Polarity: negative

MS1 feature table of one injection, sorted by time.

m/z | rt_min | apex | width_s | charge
753.867 | 1.04 | 1.4e1 | 3 | -
606.073 | 1.05 | 5.4e1 | 5 | -
323.030 | 1.05 | 4.7e1 | 12 | -
819.150 | 1.05 | 2.1e1 | 3 | -
145.014 | 1.05 | 1.5e1 | 3 | -
101.027 | 1.05 | 1.3e1 | 5 | -
286.809 | 1.06 | 3.3e1 | 3 | -
234.890 | 1.06 | 1.9e1 | 3 | -
101.022 | 1.06 | 1.6e1 | 7 | -
247.843 | 1.07 | 3.4e1 | 8 | -
197.912 | 1.07 | 2.0e1 | 4 | -
421.724 | 1.07 | 1.3e1 | 4 | -
195.906 | 1.07 | 1.1e1 | 4 | -
715.928 | 1.08 | 1.7e1 | 4 | -
525.952 | 1.10 | 3.7e1 | 6 | -
618.961 | 1.11 | 2.8e1 | 9 | -
601.120 | 1.11 | 2.7e1 | 3 | -
617.962 | 1.11 | 2.5e1 | 11 | -
576.873 | 1.11 | 2.0e1 | 8 | -
261.064 | 1.11 | 1.4e1 | 4 | -
134.863 | 1.11 | 1.3e1 | 3 | -
195.035 | 1.11 | 1.2e1 | 4 | -
132.869 | 1.11 | 1.2e1 | 5 | -
322.857 | 1.12 | 1.7e1 | 5 | -
461.963 | 1.12 | 1.1e1 | 6 | -
333.068 | 1.12 | 8.1e0 | 3 | -
817.038 | 1.13 | 4.8e1 | 6 | -
503.156 | 1.13 | 3.5e1 | 9 | -
422.024 | 1.13 | 7.1e0 | 2 | -
392.028 | 1.14 | 2.7e1 | 4 | -
950.951 | 1.14 | 2.4e1 | 9 | -
152.891 | 1.14 | 2.0e1 | 6 | -
168.891 | 1.14 | 9.6e0 | 8 | -
259.018 | 1.16 | 2.8e1 | 8 | -
659.880 | 1.16 | 2.4e1 | 5 | -
332.007 | 1.16 | 2.3e1 | 5 | -
134.868 | 1.16 | 1.5e1 | 4 | -
137.007 | 1.17 | 4.0e1 | 24 | -
560.010 | 1.17 | 3.0e1 | 8 | -
538.908 | 1.17 | 2.3e1 | 4 | -
617.958 | 1.17 | 2.2e1 | 7 | -
274.987 | 1.17 | 1.6e1 | 4 | -
819.023 | 1.17 | 1.6e1 | 5 | -
345.909 | 1.17 | 1.4e1 | 5 | -
425.996 | 1.17 | 8.1e0 | 4 | -
525.963 | 1.18 | 3.3e1 | 6 | -
561.920 | 1.18 | 1.8e1 | 5 | -
391.034 | 1.18 | 5.3e1 | 9 | -
325.909 | 1.18 | 2.0e1 | 4 | -
818.046 | 1.18 | 1.9e1 | 6 | -
188.861 | 1.19 | 8.1e0 | 3 | -
162.899 | 1.19 | 8.1e0 | 4 | -
135.971 | 1.20 | 1.4e1 | 5 | -
186.860 | 1.20 | 7.1e0 | 5 | -
401.958 | 1.22 | 2.5e1 | 4 | -
733.059 | 1.22 | 2.1e1 | 5 | -
112.986 | 1.22 | 1.4e1 | 18 | -
602.020 | 1.23 | 4.4e1 | 7 | -
142.997 | 1.23 | 4.0e1 | 18 | -
344.036 | 1.23 | 3.7e1 | 4 | -
326.912 | 1.23 | 1.7e1 | 3 | -
417.942 | 1.23 | 1.6e1 | 8 | -
272.086 | 1.24 | 2.8e1 | 5 | -
116.926 | 1.26 | 2.4e1 | 19 | -
399.873 | 1.26 | 8.1e0 | 3 | -
452.040 | 1.27 | 3.0e1 | 4 | -
563.911 | 1.28 | 1.1e1 | 6 | -
487.939 | 1.28 | 9.1e0 | 3 | -
535.031 | 1.29 | 1.0e1 | 5 | -
384.916 | 1.29 | 1.2e1 | 5 | -
134.864 | 1.29 | 1.0e1 | 6 | -
441.989 | 1.29 | 8.1e0 | 4 | -
782.208 | 1.30 | 1.4e1 | 3 | -
644.167 | 1.31 | 2.3e1 | 5 | -
128.035 | 1.31 | 1.8e1 | 6 | -
163.063 | 1.31 | 1.7e1 | 2 | -
495.928 | 1.31 | 1.1e1 | 6 | -
523.963 | 1.32 | 6.1e1 | 7 | -
1032.229 | 1.32 | 1.9e1 | 3 | -
488.978 | 1.32 | 1.9e1 | 3 | -
440.955 | 1.32 | 1.2e1 | 5 | -
179.050 | 1.33 | 2.1e1 | 9 | -
143.044 | 1.33 | 1.5e1 | 2 | -
344.036 | 1.34 | 4.6e1 | 2 | -
339.895 | 1.34 | 1.0e1 | 7 | -
819.029 | 1.34 | 3.0e1 | 8 | -
458.955 | 1.34 | 2.0e1 | 4 | -
210.003 | 1.34 | 1.2e1 | 6 | -
779.075 | 1.35 | 1.6e1 | 5 | -
697.111 | 1.35 | 1.5e1 | 4 | -
1244.019 | 1.35 | 1.3e1 | 4 | -
162.896 | 1.35 | 8.1e0 | 4 | -
538.917 | 1.36 | 4.6e1 | 5 | -
1220.031 | 1.36 | 1.7e1 | 4 | -
230.850 | 1.36 | 8.1e0 | 4 | -
466.055 | 1.37 | 3.5e1 | 6 | -
330.035 | 1.37 | 1.2e1 | 3 | -
928.962 | 1.37 | 1.2e1 | 3 | -
168.886 | 1.37 | 1.2e1 | 5 | -
135.972 | 1.39 | 3.7e1 | 5 | -
927.969 | 1.39 | 9.2e0 | 4 | -
390.651 | 1.39 | 7.1e0 | 7 | -
274.986 | 1.40 | 5.0e1 | 4 | -
389.288 | 1.40 | 9.3e0 | 5 | -
493.942 | 1.40 | 2.0e1 | 6 | -
523.958 | 1.41 | 4.7e1 | 8 | -
756.010 | 1.41 | 4.5e1 | 8 | -
538.927 | 1.41 | 3.7e1 | 4 | -
227.020 | 1.41 | 1.7e1 | 5 | -
818.037 | 1.42 | 5.9e1 | 6 | -
832.992 | 1.42 | 1.5e1 | 5 | -
765.021 | 1.42 | 1.4e1 | 4 | -
951.198 | 1.42 | 8.1e0 | 3 | -
747.063 | 1.43 | 4.6e1 | 13 | -
741.024 | 1.43 | 2.6e1 | 5 | -
921.184 | 1.43 | 1.1e1 | 8 | -
848.996 | 1.43 | 1.0e1 | 4 | -
1189.051 | 1.44 | 2.1e1 | 8 | -
1244.039 | 1.44 | 1.4e1 | 8 | -
757.011 | 1.45 | 5.3e1 | 4 | -
1024.139 | 1.45 | 3.6e1 | 6 | 1
695.121 | 1.45 | 3.2e1 | 3 | -
831.980 | 1.45 | 2.8e1 | 5 | -
1243.012 | 1.45 | 1.1e1 | 5 | -
361.016 | 1.45 | 6.9e1 | 6 | -
456.948 | 1.45 | 6.2e1 | 9 | -
135.970 | 1.45 | 4.1e1 | 10 | -
137.008 | 1.45 | 4.1e1 | 8 | -
789.005 | 1.45 | 3.8e1 | 5 | -
152.894 | 1.45 | 2.5e1 | 8 | -
160.007 | 1.45 | 2.4e1 | 7 | -
883.956 | 1.45 | 1.9e1 | 5 | -
752.029 | 1.45 | 1.8e1 | 5 | -
1212.009 | 1.45 | 1.6e1 | 8 | -
897.939 | 1.45 | 1.6e1 | 5 | -
868.939 | 1.45 | 1.4e1 | 5 | -
456.954 | 1.46 | 6.5e1 | 6 | -
703.062 | 1.46 | 4.5e1 | 8 | -
720.021 | 1.46 | 3.5e1 | 6 | -
288.063 | 1.46 | 2.9e1 | 8 | -
485.998 | 1.46 | 1.9e1 | 6 | -
1191.075 | 1.46 | 1.2e1 | 7 | -
344.032 | 1.47 | 7.0e1 | 8 | -
274.990 | 1.47 | 6.4e1 | 5 | -
1087.160 | 1.47 | 3.1e1 | 5 | -
386.031 | 1.47 | 1.7e1 | 4 | -
541.913 | 1.47 | 1.4e1 | 6 | -
651.097 | 1.47 | 1.3e1 | 4 | -
307.082 | 1.48 | 4.6e1 | 4 | -
143.043 | 1.48 | 4.0e1 | 5 | -
210.089 | 1.48 | 3.9e1 | 6 | -
128.035 | 1.48 | 3.7e1 | 9 | -
308.077 | 1.48 | 3.5e1 | 6 | -
845.999 | 1.48 | 3.2e1 | 9 | -
290.981 | 1.48 | 2.4e1 | 5 | -
764.035 | 1.48 | 2.4e1 | 4 | -
669.079 | 1.48 | 1.8e1 | 4 | -
772.044 | 1.48 | 1.2e1 | 5 | -
460.980 | 1.48 | 1.2e1 | 4 | -
505.932 | 1.48 | 1.0e1 | 4 | -
254.078 | 1.49 | 6.0e1 | 5 | -
457.965 | 1.49 | 5.7e1 | 2 | -
143.046 | 1.49 | 5.1e1 | 6 | -
695.109 | 1.49 | 2.9e1 | 2 | -
338.068 | 1.49 | 2.0e1 | 3 | -
637.113 | 1.49 | 1.7e1 | 3 | -
1512.187 | 1.49 | 1.2e1 | 5 | -
818.030 | 1.50 | 5.8e1 | 8 | -
819.020 | 1.50 | 3.9e1 | 4 | -
750.026 | 1.50 | 3.8e1 | 3 | -
179.047 | 1.50 | 3.3e1 | 8 | -
146.031 | 1.50 | 2.7e1 | 5 | -
260.012 | 1.50 | 7.1e0 | 3 | -
636.883 | 1.51 | 1.6e1 | 5 | -
1107.076 | 1.51 | 1.6e1 | 4 | -
458.955 | 1.51 | 3.5e1 | 5 | -
779.094 | 1.51 | 2.6e1 | 5 | -
827.004 | 1.51 | 1.3e1 | 3 | -
486.952 | 1.52 | 4.3e1 | 17 | -
210.008 | 1.52 | 2.7e1 | 6 | -
812.979 | 1.52 | 1.7e1 | 5 | -
1511.199 | 1.52 | 1.4e1 | 8 | -
799.060 | 1.53 | 7.0e1 | 13 | -
541.049 | 1.53 | 5.6e1 | 5 | 1
1220.048 | 1.53 | 5.0e1 | 9 | 1
831.995 | 1.54 | 4.7e1 | 4 | -
226.879 | 1.54 | 1.6e1 | 12 | -
101.025 | 1.54 | 1.1e1 | 6 | -
1021.142 | 1.55 | 5.1e1 | 3 | -
111.008 | 1.55 | 2.9e1 | 8 | -
191.016 | 1.55 | 2.4e1 | 5 | -
1221.072 | 1.56 | 2.7e1 | 7 | -
1160.053 | 1.56 | 1.9e1 | 8 | -
553.019 | 1.56 | 1.9e1 | 3 | -
1022.123 | 1.56 | 1.8e1 | 5 | -
771.039 | 1.56 | 4.9e1 | 4 | -
341.111 | 1.56 | 1.3e1 | 6 | -
870.934 | 1.56 | 9.1e0 | 3 | -
162.892 | 1.56 | 8.1e0 | 5 | -
524.910 | 1.57 | 1.7e1 | 7 | -
833.009 | 1.58 | 3.3e1 | 3 | -
493.946 | 1.58 | 1.7e1 | 6 | -
133.051 | 1.58 | 1.5e1 | 6 | -
428.958 | 1.58 | 1.4e1 | 3 | -
788.026 | 1.59 | 4.3e1 | 4 | -
803.962 | 1.59 | 8.1e0 | 4 | -
632.973 | 1.60 | 3.4e1 | 6 | -
620.021 | 1.60 | 1.5e1 | 3 | -
116.017 | 1.60 | 1.4e1 | 3 | -
507.965 | 1.60 | 1.0e1 | 3 | -
372.042 | 1.61 | 2.6e1 | 3 | -
877.986 | 1.61 | 1.5e1 | 7 | -
576.872 | 1.61 | 1.2e1 | 5 | -
407.004 | 1.61 | 1.0e1 | 10 | -
757.019 | 1.62 | 5.1e1 | 12 | -
428.947 | 1.62 | 2.2e1 | 4 | -
553.014 | 1.62 | 1.9e1 | 2 | -
183.016 | 1.62 | 1.8e1 | 6 | -
1212.038 | 1.62 | 1.7e1 | 4 | -
344.889 | 1.62 | 7.4e0 | 4 | -
345.911 | 1.62 | 5.7e1 | 17 | -
161.987 | 1.62 | 4.4e1 | 5 | -
1162.023 | 1.62 | 3.0e1 | 2 | -
865.029 | 1.62 | 1.8e1 | 4 | -
1000.209 | 1.62 | 8.5e0 | 5 | -
565.040 | 1.63 | 5.0e1 | 9 | -
247.840 | 1.63 | 4.3e1 | 20 | -
789.013 | 1.63 | 4.0e1 | 5 | -
1193.031 | 1.63 | 2.6e1 | 6 | -
898.967 | 1.63 | 2.5e1 | 8 | -
227.020 | 1.63 | 2.3e1 | 8 | -
384.934 | 1.63 | 1.9e1 | 4 | -
225.986 | 1.63 | 1.8e1 | 4 | -
606.878 | 1.64 | 9.1e0 | 5 | -
227.025 | 1.65 | 3.1e1 | 8 | -
611.143 | 1.65 | 2.2e1 | 3 | -
773.003 | 1.65 | 1.8e1 | 6 | -
430.012 | 1.65 | 1.5e1 | 3 | -
620.008 | 1.65 | 1.4e1 | 5 | -
186.855 | 1.65 | 1.1e1 | 3 | -
541.906 | 1.65 | 1.0e1 | 4 | -
491.880 | 1.65 | 8.1e0 | 3 | -
757.008 | 1.66 | 6.0e1 | 6 | -
428.954 | 1.66 | 2.3e1 | 6 | -
722.005 | 1.66 | 1.5e1 | 5 | -
311.923 | 1.66 | 1.3e1 | 3 | -
1214.037 | 1.66 | 1.1e1 | 3 | -
812.999 | 1.66 | 8.9e0 | 3 | -
1168.076 | 1.66 | 8.1e0 | 5 | -
161.983 | 1.67 | 4.7e1 | 3 | -
128.034 | 1.67 | 4.6e1 | 11 | -
897.955 | 1.67 | 3.2e1 | 8 | -
508.910 | 1.67 | 2.6e1 | 6 | -
557.978 | 1.67 | 1.7e1 | 5 | -
261.005 | 1.67 | 9.1e0 | 5 | -
779.069 | 1.67 | 2.6e1 | 5 | -
1227.004 | 1.67 | 1.8e1 | 3 | -
1225.073 | 1.67 | 1.2e1 | 4 | -
747.066 | 1.68 | 6.7e1 | 6 | -
607.894 | 1.68 | 1.5e1 | 3 | -
870.968 | 1.68 | 1.1e1 | 7 | -
195.032 | 1.69 | 6.1e1 | 12 | 1
290.981 | 1.69 | 4.4e1 | 8 | -
469.006 | 1.69 | 3.0e1 | 5 | -
152.894 | 1.69 | 1.9e1 | 3 | -
276.983 | 1.69 | 1.7e1 | 8 | -
275.995 | 1.69 | 1.2e1 | 4 | -
145.048 | 1.69 | 1.2e1 | 5 | -
170.833 | 1.69 | 9.1e0 | 5 | -
161.987 | 1.70 | 5.3e1 | 3 | -
720.024 | 1.70 | 5.2e1 | 10 | -
750.030 | 1.70 | 4.4e1 | 5 | 1
526.950 | 1.70 | 3.6e1 | 4 | -
1161.044 | 1.70 | 3.2e1 | 5 | -
226.873 | 1.70 | 2.7e1 | 4 | -
241.000 | 1.70 | 2.2e1 | 6 | -
894.989 | 1.70 | 2.0e1 | 5 | -
276.991 | 1.70 | 1.9e1 | 5 | -
179.880 | 1.70 | 1.8e1 | 4 | -
938.961 | 1.70 | 1.1e1 | 4 | -
1051.134 | 1.70 | 1.0e1 | 6 | -
788.031 | 1.71 | 4.8e1 | 6 | -
748.071 | 1.71 | 3.0e1 | 11 | -
898.957 | 1.71 | 3.0e1 | 8 | -
301.007 | 1.71 | 2.2e1 | 5 | -
505.938 | 1.71 | 1.6e1 | 3 | -
186.857 | 1.71 | 1.4e1 | 4 | -
388.504 | 1.72 | 5.1e1 | 5 | -
556.958 | 1.72 | 4.5e1 | 7 | -
927.959 | 1.72 | 3.9e1 | 3 | 1
308.080 | 1.72 | 3.7e1 | 5 | -
826.011 | 1.72 | 3.3e1 | 5 | 1
541.991 | 1.72 | 3.0e1 | 7 | -
376.872 | 1.72 | 1.8e1 | 4 | -
637.898 | 1.72 | 1.7e1 | 6 | -
135.971 | 1.72 | 7.0e1 | 10 | -
1226.062 | 1.72 | 2.7e1 | 3 | -
867.944 | 1.72 | 2.2e1 | 8 | -
910.942 | 1.72 | 1.9e1 | 3 | -
520.901 | 1.72 | 1.7e1 | 4 | -
101.025 | 1.72 | 1.1e1 | 5 | -
388.231 | 1.72 | 8.9e0 | 5 | -
247.837 | 1.73 | 6.0e1 | 5 | -
388.627 | 1.73 | 5.4e1 | 4 | -
440.953 | 1.73 | 3.3e1 | 7 | -
370.024 | 1.73 | 1.7e1 | 5 | -
128.933 | 1.73 | 1.6e1 | 3 | -
550.096 | 1.73 | 1.3e1 | 6 | -
210.007 | 1.74 | 4.2e1 | 9 | -
452.035 | 1.74 | 2.2e1 | 4 | -
168.891 | 1.74 | 1.5e1 | 6 | -
528.005 | 1.74 | 1.4e1 | 5 | -
389.293 | 1.74 | 1.2e1 | 5 | -
1232.051 | 1.74 | 1.1e1 | 4 | -
343.897 | 1.75 | 2.0e1 | 4 | -
167.879 | 1.75 | 9.1e0 | 3 | -
434.947 | 1.75 | 8.1e0 | 3 | -
225.869 | 1.76 | 9.1e0 | 5 | -
540.045 | 1.77 | 2.4e1 | 5 | -
249.840 | 1.78 | 8.0e0 | 3 | -
456.945 | 1.79 | 1.2e1 | 3 | -
382.012 | 1.80 | 1.4e1 | 3 | -
554.120 | 1.82 | 2.3e1 | 6 | -
188.052 | 1.82 | 1.3e1 | 3 | -
402.048 | 1.83 | 6.8e1 | 5 | -
101.024 | 1.83 | 8.1e0 | 3 | -
312.109 | 1.83 | 3.3e1 | 3 | -
438.028 | 1.84 | 9.5e0 | 3 | -
341.109 | 1.87 | 1.6e1 | 8 | -
103.922 | 1.87 | 1.3e1 | 6 | -
550.099 | 1.87 | 9.1e0 | 4 | -
709.111 | 1.89 | 5.5e1 | 4 | -
650.091 | 1.89 | 3.6e1 | 5 | 1
180.068 | 1.89 | 3.6e1 | 5 | -
762.025 | 1.89 | 2.8e1 | 3 | -
117.018 | 1.89 | 2.4e1 | 5 | -
172.956 | 1.89 | 2.2e1 | 3 | -
615.131 | 1.89 | 1.6e1 | 4 | -
733.058 | 1.89 | 1.0e1 | 3 | -
631.175 | 1.90 | 2.7e1 | 6 | -
150.043 | 1.90 | 2.4e1 | 4 | -
895.241 | 1.90 | 1.7e1 | 3 | -
116.930 | 1.91 | 2.5e1 | 8 | -
404.063 | 1.92 | 5.0e1 | 5 | -
779.198 | 1.93 | 2.5e1 | 5 | -
565.046 | 1.94 | 2.2e1 | 7 | -
1241.373 | 1.94 | 1.5e1 | 8 | -
516.167 | 1.96 | 3.5e1 | 3 | -
646.178 | 1.97 | 5.0e1 | 4 | -
116.930 | 1.97 | 2.5e1 | 8 | -
765.235 | 1.97 | 2.1e1 | 4 | -
568.076 | 1.97 | 1.2e1 | 4 | -
145.934 | 1.97 | 9.1e0 | 5 | -
128.034 | 1.98 | 1.6e1 | 6 | -
550.076 | 1.98 | 1.2e1 | 3 | -
1062.216 | 1.98 | 9.1e0 | 4 | -
229.024 | 1.98 | 7.4e0 | 7 | -
161.040 | 2.00 | 1.4e1 | 5 | -
895.258 | 2.00 | 1.4e1 | 6 | -
1008.269 | 2.02 | 2.2e1 | 2 | -
306.076 | 2.02 | 1.8e1 | 3 | -
103.917 | 2.04 | 9.2e0 | 6 | -
483.106 | 2.05 | 1.0e1 | 4 | -
161.043 | 2.06 | 2.7e1 | 6 | -
113.027 | 2.08 | 8.1e0 | 7 | -
1160.338 | 2.10 | 9.1e0 | 3 | -
116.928 | 2.11 | 3.0e1 | 16 | -
183.019 | 2.11 | 1.7e1 | 7 | -
1926.142 | 2.11 | 8.1e0 | 4 | -
1385.396 | 2.12 | 1.1e1 | 4 | 1
259.014 | 2.12 | 1.0e1 | 3 | -
661.190 | 2.12 | 1.0e1 | 4 | -
843.070 | 2.12 | 9.1e0 | 4 | -
103.918 | 2.12 | 9.1e0 | 8 | -
360.027 | 2.12 | 9.1e0 | 4 | -
1325.366 | 2.12 | 7.1e0 | 4 | -
341.108 | 2.18 | 3.4e1 | 5 | -
534.097 | 2.19 | 2.0e1 | 5 | -
696.145 | 2.19 | 8.1e0 | 4 | -
160.890 | 2.19 | 8.1e0 | 4 | -
161.045 | 2.21 | 3.0e1 | 4 | -
102.947 | 2.21 | 1.6e1 | 15 | -
183.014 | 2.22 | 1.4e1 | 4 | -
152.899 | 2.24 | 3.4e1 | 3 | -
555.993 | 2.25 | 3.9e1 | 4 | -
179.885 | 2.26 | 3.7e1 | 3 | -
1186.071 | 2.26 | 2.9e1 | 5 | -
418.057 | 2.26 | 2.1e1 | 3 | -
261.009 | 2.27 | 5.7e1 | 3 | -
849.008 | 2.27 | 3.3e1 | 4 | -
1516.171 | 2.27 | 3.1e1 | 4 | -
373.661 | 2.27 | 3.1e1 | 4 | -
1122.149 | 2.27 | 2.6e1 | 3 | -
870.104 | 2.27 | 2.1e1 | 2 | -
882.958 | 2.27 | 1.9e1 | 3 | -
470.010 | 2.27 | 6.0e1 | 4 | -
373.429 | 2.27 | 5.0e1 | 3 | -
863.007 | 2.27 | 4.4e1 | 3 | -
163.061 | 2.27 | 3.9e1 | 4 | -
790.153 | 2.27 | 3.8e1 | 6 | -
